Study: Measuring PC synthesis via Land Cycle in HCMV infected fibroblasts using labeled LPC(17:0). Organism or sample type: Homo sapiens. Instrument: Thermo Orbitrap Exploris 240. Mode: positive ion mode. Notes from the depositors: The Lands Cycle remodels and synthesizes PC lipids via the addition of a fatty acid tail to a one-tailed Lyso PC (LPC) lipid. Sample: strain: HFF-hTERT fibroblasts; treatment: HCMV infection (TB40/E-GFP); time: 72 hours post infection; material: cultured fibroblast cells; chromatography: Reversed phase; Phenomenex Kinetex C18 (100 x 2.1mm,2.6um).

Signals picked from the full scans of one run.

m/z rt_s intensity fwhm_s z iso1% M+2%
920.865 795 1.3e5 6 1 74 -
698.682 795 1.1e5 4 1 47 -
994.859 796 6.8e4 4 1 66 -
1043.977 796 1.9e5 8 - - -
864.838 796 1.2e5 6 1 62 -
963.835 796 1.1e5 9 - - -
948.932 796 9.9e4 6 - - -
949.935 796 9.6e4 4 - - -
369.352 798 7.4e5 6 1 33 5
794.775 798 2.0e5 5 1 50 22
766.744 799 1.2e5 5 1 55 -
745.626 799 1.0e5 5 1 65 -
1055.296 799 9.4e4 5 2 82 -
762.713 799 9.3e4 4 1 48 -
947.884 799 1.1e5 8 - - -
1374.181 799 1.0e5 14 - - -
800.728 799 6.9e4 4 1 74 -
920.842 801 7.1e4 5 1 60 -
946.880 802 1.8e5 8 - - -
1030.974 802 1.1e5 7 1 82 24
1375.190 803 1.2e5 15 1 73 -
1373.178 803 1.1e5 18 - - -
913.819 804 4.5e5 5 1 68 21
978.942 804 4.0e5 4 1 75 22
984.895 804 3.0e5 18 1 77 -
950.911 804 2.1e5 5 1 71 -
1068.990 804 1.3e5 7 1 74 27
964.926 804 1.1e5 6 1 64 -
821.794 804 1.1e5 5 - - -
820.791 804 1.0e5 6 - - -
973.899 804 8.5e4 11 - - -
792.759 804 7.5e4 6 1 60 -
860.844 804 7.3e4 4 1 60 -
771.641 804 6.9e4 4 1 52 -
750.713 804 6.6e5 6 1 64 17
755.668 804 4.5e5 6 1 59 18
834.804 805 3.9e5 4 1 66 20
972.896 806 1.1e5 9 - - -
826.744 806 1.1e5 4 1 53 -
425.174 806 8.6e4 108 - - -
910.837 806 7.6e4 5 1 68 -
934.880 808 8.9e5 6 1 70 23
1018.974 808 8.1e5 4 1 81 26
1004.958 808 2.3e5 4 1 66 -
939.836 808 2.0e5 6 1 72 29
976.926 808 9.0e4 6 1 70 -
1056.990 808 8.0e4 8 - - -
1092.307 808 7.9e4 7 2 97 -
743.668 811 1.2e5 4 1 52 -
738.713 811 9.8e4 5 1 57 -
822.807 811 1.1e5 6 1 52 -
860.822 812 8.7e5 5 1 65 21
1044.989 812 7.2e5 7 1 76 31
781.683 812 6.5e5 4 1 62 19
965.851 812 2.6e5 7 1 82 27
846.806 812 1.7e5 4 1 62 -
1030.974 812 1.5e5 6 1 76 -
818.776 812 1.1e5 5 1 62 -
797.657 812 1.0e5 4 1 65 -
803.740 812 9.9e4 5 1 73 -
1002.942 812 8.9e4 6 1 73 -
848.820 816 7.6e4 5 1 60 -
986.911 816 7.6e5 7 1 75 29
1071.005 816 5.2e5 6 1 75 29
991.866 816 1.7e5 7 1 70 30
1056.990 816 1.1e5 6 1 89 -
950.948 816 7.3e4 4 1 76 -
769.682 816 6.8e4 8 - - -
1401.209 817 9.1e4 17 1 88 -
1032.989 818 1.0e5 6 - - -
896.844 818 7.5e4 4 - - -
802.744 819 8.6e4 5 - - -
948.896 820 1.3e5 6 1 64 -
1033.993 820 7.8e4 6 - - -
1006.952 820 1.2e5 5 1 74 37
927.814 820 7.6e4 6 1 77 -
810.806 821 1.8e5 5 1 68 -
922.857 822 2.3e5 5 1 68 -
731.668 822 2.0e5 4 1 56 -
726.713 822 1.1e5 4 1 44 -
974.911 823 1.9e5 7 1 65 32
1059.005 823 1.2e5 6 1 87 42
1012.927 823 1.0e5 9 1 94 42
1403.221 823 8.0e4 18 1 100 -
1097.021 823 7.9e4 8 1 73 -
822.806 824 6.5e5 5 1 60 17
794.775 824 4.1e5 6 1 65 22
773.657 824 2.5e5 5 1 66 19
1492.377 824 2.4e5 4 1 139 73
948.872 824 2.3e5 4 1 71 33
1487.423 824 1.7e5 3 1 89 48
808.790 824 1.5e5 5 1 52 -
1032.965 824 1.3e5 5 1 60 -
1572.519 824 1.3e5 3 - - -
825.671 824 1.1e5 3 1 69 -
828.760 824 7.9e4 4 1 52 -
735.701 824 7.4e4 4 - - -
1000.927 827 9.2e4 7 1 74 -
1020.989 827 2.8e5 5 1 67 30
936.896 828 3.6e5 5 1 67 23
941.851 828 9.3e4 4 1 78 -
778.744 830 8.0e5 6 1 64 20
783.699 830 5.0e5 6 1 65 18
820.790 830 9.6e4 5 1 69 -
805.755 830 7.3e4 6 1 64 -
862.835 830 5.2e5 4 1 69 24
848.822 830 1.4e5 7 1 60 -
1032.989 831 2.3e5 6 1 77 25
938.868 831 2.0e5 4 1 63 23
1004.957 831 1.1e5 6 1 67 -
967.866 832 2.5e5 6 1 90 36
854.775 832 2.3e5 4 1 75 23
859.730 832 1.0e5 4 1 69 -
1073.021 834 9.3e5 6 1 76 34
993.882 834 3.3e5 6 1 61 26
1059.006 834 1.9e5 6 1 86 -
1031.977 834 8.8e4 7 - - -
1030.974 834 8.2e4 6 - - -
759.699 836 7.4e4 5 - - -
804.759 837 9.4e4 5 - - -
850.838 837 3.5e5 4 1 60 17
1099.036 837 3.1e5 6 1 77 31
766.744 837 3.0e5 5 1 61 15
771.699 837 3.0e5 4 1 53 18
888.853 837 8.0e4 4 1 69 -
1014.942 838 4.4e5 6 1 74 32
1019.898 838 1.3e5 6 1 80 30
976.927 842 1.1e5 6 1 79 -
1061.021 843 8.7e4 6 1 86 33
760.585 844 1.2e5 3 1 54 -
950.889 844 8.6e4 4 1 68 30
732.554 844 8.0e4 3 - - -
1003.946 844 7.3e4 8 1 47 -
1002.942 846 1.2e5 8 - - -
1087.036 847 1.0e5 7 1 72 -
759.699 847 8.5e5 4 1 57 16
824.820 847 2.5e5 4 1 56 21
796.790 847 9.7e4 4 1 70 -
775.673 847 8.4e4 4 1 55 -
1517.470 847 7.3e4 4 - - -
754.744 848 5.8e5 5 1 63 15
1522.425 848 1.2e5 4 1 115 52
940.884 848 7.5e4 6 - - -
763.732 849 7.9e4 5 1 59 -
850.838 849 7.3e5 6 1 57 21
822.806 849 4.6e5 6 1 49 -
807.771 849 3.0e5 6 1 59 14
801.689 849 2.4e5 6 1 53 23
836.821 849 1.5e5 6 - - -
853.701 849 1.1e5 5 1 60 -
856.790 849 1.0e5 6 1 74 -
1518.473 849 8.9e4 4 - - -
1627.577 849 8.5e4 3 1 83 60
964.926 850 4.4e5 5 1 77 35
1548.440 850 2.0e5 5 1 128 58
1543.484 850 1.7e5 3 1 110 74
1035.004 850 7.7e4 6 - - -
1049.020 850 3.2e5 5 1 73 29
969.882 851 1.2e5 5 1 76 34
837.824 851 9.0e4 6 - - -
995.897 853 1.7e5 7 1 81 32
990.942 854 7.4e5 7 1 78 29
1075.036 854 5.5e5 7 1 76 30
806.774 854 1.9e5 6 - - -
1061.021 854 1.3e5 9 1 75 -
890.866 854 1.1e5 4 1 73 -
1032.989 854 7.8e4 6 1 61 -
811.730 855 1.2e5 5 1 66 -
882.806 856 1.7e5 4 1 84 -
887.761 856 9.4e4 5 1 66 -
1016.958 856 5.9e5 6 1 71 26
1101.052 856 5.5e5 7 1 73 31
1021.913 856 1.5e5 7 1 81 27
966.899 856 1.5e5 4 1 63 26
1042.974 859 2.6e5 6 1 84 39
1127.067 859 2.5e5 4 1 76 39
1087.037 859 1.4e5 7 1 94 -
1314.362 859 8.0e4 4 2 97 -
1047.928 859 7.0e4 5 1 76 -
852.853 860 8.4e4 5 1 68 -
866.868 861 7.4e4 6 1 63 -
782.774 861 8.7e4 5 1 42 -
878.869 862 2.0e5 6 1 63 19
794.775 862 1.8e5 6 1 62 17
799.731 862 1.4e5 6 1 61 20
858.806 867 9.9e4 4 1 58 -
942.900 867 8.8e4 3 1 74 -
918.921 867 7.6e4 4 1 62 -
1281.052 870 2.4e5 5 1 88 45
992.958 871 2.9e5 4 1 70 27
1365.146 871 1.2e5 4 1 118 71
852.853 872 4.0e5 4 1 76 18
824.822 872 2.5e5 4 1 66 16
1077.052 872 2.4e5 4 1 82 -
1552.470 872 1.1e5 4 1 116 -
1631.611 872 1.1e5 3 1 121 -
713.648 872 7.0e4 6 - - -
1103.067 873 2.5e5 6 1 97 41
1019.977 873 2.2e5 6 1 41 -
803.704 873 1.0e5 5 1 71 -
884.822 873 7.8e4 5 1 69 -
1579.490 873 9.6e4 3 - - -
892.884 874 9.1e5 5 1 74 30
813.746 874 6.8e5 5 1 63 20
835.804 874 9.8e4 10 1 71 -
829.720 874 7.6e4 4 1 61 -
1018.973 874 3.7e5 6 - - -
878.869 874 1.8e5 5 1 73 29
850.837 874 1.1e5 5 1 67 -
1023.929 875 1.1e5 5 1 49 -
1044.989 876 2.1e5 6 1 77 36
1129.083 876 2.0e5 6 1 67 26
834.804 879 1.4e5 5 - - -
1071.005 879 1.3e5 6 1 93 43
919.902 879 1.1e5 4 - - -
918.900 879 1.1e5 5 - - -
839.762 879 7.6e4 5 1 61 -
1155.099 880 1.2e5 5 1 70 -
860.822 884 7.2e4 6 - - -
1264.190 885 7.7e4 5 1 57 -
906.900 885 9.4e4 4 1 70 -
822.807 886 9.0e4 4 1 72 -
1263.187 886 8.8e4 4 - - -
1131.099 893 7.0e4 4 1 86 -
1047.005 893 9.7e4 6 1 77 32
815.762 896 1.5e5 4 1 67 -
894.900 896 2.2e5 4 1 82 21
810.806 896 1.5e5 4 1 64 -
1073.021 896 1.3e5 6 1 99 39
1157.113 896 1.2e5 4 1 78 -
878.869 896 6.9e4 4 1 61 -
836.822 897 6.4e5 4 1 55 18
920.916 897 5.7e5 4 1 70 26
841.777 897 3.8e5 4 1 63 20
369.352 897 2.7e5 5 1 31 -
906.900 897 1.2e5 4 1 64 -
517.447 897 9.0e4 303 - - -
1099.036 900 8.3e4 6 1 76 -
1183.130 900 8.0e4 4 1 73 -
862.835 902 9.6e4 5 1 79 -
946.931 903 1.1e5 5 1 92 -
1415.342 912 7.1e4 4 1 116 69
1331.249 913 1.7e5 5 1 108 61
497.382 915 1.1e5 202 - - -
1185.145 915 6.9e4 4 1 69 -
864.853 919 2.8e5 5 1 69 21
869.809 919 1.6e5 5 1 74 -
948.947 920 2.9e5 4 1 72 24
369.352 920 8.2e4 5 1 38 -
1399.312 936 8.8e4 4 1 102 68
441.298 952 8.5e4 133 - - -
760.585 953 2.2e5 3 - - -
959.883 970 9.7e4 18 - - -
381.298 981 7.2e4 140 - - -
225.196 982 7.7e4 187 - - -
662.608 986 8.4e4 121 - - -
648.525 987 6.9e4 93 - - -
760.585 988 1.2e5 4 - - -
988.923 991 7.8e4 20 - - -
675.554 994 9.0e4 20 - - -
221.117 994 7.9e4 64 - - -
751.562 1000 6.8e4 23 - - -
957.867 1004 8.8e4 18 - - -
600.520 1004 3.5e5 20 - - -
550.352 1004 2.2e5 164 - - -
755.695 1004 1.6e5 30 - - -
503.356 1004 1.4e5 57 1 21 -
548.358 1004 1.2e5 115 1 31 -
445.270 1004 7.1e4 9 - - -
506.420 1004 6.8e4 17 - - -
732.553 1007 9.3e4 3 - - -
417.144 1013 7.7e4 229 - - -
414.270 1014 1.9e5 582 - - -
471.214 1021 1.9e5 480 - - -
531.272 1022 1.3e5 424 - - -
517.220 1024 7.3e4 247 - - -
428.176 1027 9.4e4 294 - - -
894.754 1028 8.1e4 4 1 44 -
423.214 1029 4.4e5 580 - - -
401.184 1029 8.5e4 379 - - -
377.196 1036 1.0e5 379 - - -
536.400 1036 9.1e4 522 - - -
483.272 1040 3.0e5 508 - - -
481.425 1040 6.9e4 43 - - -
616.463 1041 1.4e5 322 - - -
725.366 1041 1.0e5 343 - - -
521.367 1045 1.8e5 384 - - -
381.167 1052 5.9e5 490 - - -
399.366 1052 7.5e4 118 - - -
489.225 1053 6.4e5 487 - - -
453.225 1055 1.8e5 471 - - -
400.181 1056 5.3e5 453 - - -
490.228 1057 2.0e5 461 - - -
484.155 1057 1.3e5 216 - - -
685.616 1065 9.6e4 115 - - -
209.117 1071 4.3e5 580 - - -
398.363 1071 2.7e5 444 - - -
665.308 1071 7.7e4 47 - - -
554.348 1071 7.6e4 64 - - -
470.369 1071 6.8e4 108 - - -
376.212 1072 8.4e5 688 - - -
437.273 1072 2.2e5 450 - - -
520.436 1072 2.1e5 244 - - -
657.586 1072 1.6e5 219 1 26 -
516.332 1072 8.8e4 221 1 43 -
427.173 1072 3.2e5 451 - - -
457.136 1072 9.8e4 153 - - -
405.210 1072 9.0e4 119 - - -
514.395 1072 8.2e4 194 - - -
520.363 1073 5.4e5 382 - - -
562.410 1073 2.7e5 253 - - -
442.295 1073 1.4e5 338 - - -
478.389 1074 6.9e5 214 - - -
502.353 1074 4.2e5 379 - - -
699.632 1074 4.0e5 374 - - -
450.358 1074 2.6e5 405 - - -
464.264 1074 1.6e5 398 - - -
464.373 1074 1.4e5 38 1 38 -
251.164 1074 1.1e5 470 - - -
810.755 1074 7.1e4 92 - - -
568.363 1074 4.7e5 406 - - -
683.319 1076 1.3e5 355 - - -
469.220 1078 1.7e5 412 - - -
754.692 1079 2.9e5 321 - - -
404.207 1079 2.8e5 646 - - -
424.218 1079 1.3e5 451 - - -
371.316 1084 7.2e4 69 - - -
410.348 1084 7.2e4 180 - - -
358.201 1085 8.2e5 822 - - -
436.269 1085 7.2e5 644 - - -
478.316 1085 6.1e5 448 - - -
418.259 1085 4.9e5 628 1 27 -
484.269 1085 4.5e5 649 - - -
656.582 1085 3.5e5 148 - - -
479.393 1085 2.2e5 41 - - -
526.316 1085 1.8e5 506 1 41 -
494.411 1085 1.7e5 285 - - -
672.605 1085 1.6e5 93 1 23 -
382.171 1085 1.6e5 420 1 14 -
440.358 1085 1.2e5 252 - - -
700.635 1085 1.1e5 104 - - -
506.348 1085 9.6e4 41 - - -
451.361 1085 9.1e4 35 - - -
396.332 1085 8.3e4 106 - - -
212.201 1085 7.8e4 368 - - -
532.363 1085 7.6e4 139 - - -
572.437 1086 1.8e5 354 - - -
419.243 1086 1.2e5 569 - - -
630.479 1086 1.1e5 352 - - -
488.337 1086 9.4e4 212 - - -
210.121 1086 7.2e4 125 - - -
274.274 1086 1.0e5 492 - - -
498.400 1087 1.3e5 479 - - -
380.352 1087 6.9e4 58 - - -
460.306 1089 2.4e5 405 - - -
479.320 1089 1.8e5 395 - - -
377.215 1089 2.1e5 545 - - -
488.301 1092 1.4e5 199 - - -
740.677 1092 1.0e5 13 - - -
563.413 1093 7.9e4 50 - - -
569.367 1094 1.8e5 333 - - -
395.226 1095 2.7e5 562 - - -
422.217 1095 1.9e5 491 - - -
461.309 1097 7.6e4 315 - - -
764.574 1099 2.7e5 306 - - -
684.614 1099 2.4e5 127 - - -
760.585 1099 2.2e5 6 - - -
983.883 1099 1.5e5 4 - - -
712.645 1099 1.5e5 55 - - -
484.384 1099 1.4e5 304 - - -
750.559 1099 1.2e5 5 - - -
660.489 1099 1.1e5 253 - - -
961.898 1099 1.1e5 16 - - -
783.727 1099 8.6e4 123 - - -
551.356 1102 7.1e4 101 - - -
506.311 1110 7.9e4 121 - - -
601.523 1115 1.3e5 111 - - -
521.439 1127 8.5e4 57 - - -
209.201 1127 8.0e4 313 - - -
962.908 1147 7.5e4 15 - - -
629.555 1151 1.7e5 255 - - -
528.411 1151 1.7e5 517 - - -
586.453 1151 1.3e5 473 - - -
591.460 1152 3.7e5 550 - - -
279.159 1172 1.6e5 579 - - -
467.165 1173 1.0e5 402 - - -
961.898 1176 9.5e4 5 - - -
409.162 1176 1.8e5 455 - - -
765.578 1176 1.3e5 54 - - -
620.494 1182 9.5e4 209 - - -
535.153 1183 7.7e4 162 - - -
610.410 1190 1.4e5 272 - - -
359.205 1192 2.0e5 645 - - -
542.426 1196 1.4e5 355 - - -
358.368 1217 1.1e5 195 - - -
535.397 1225 2.7e5 552 - - -
214.217 1225 7.6e4 190 - - -
357.318 1228 7.4e4 247 - - -
592.463 1245 1.6e5 465 - - -
674.505 1251 8.5e4 59 - - -
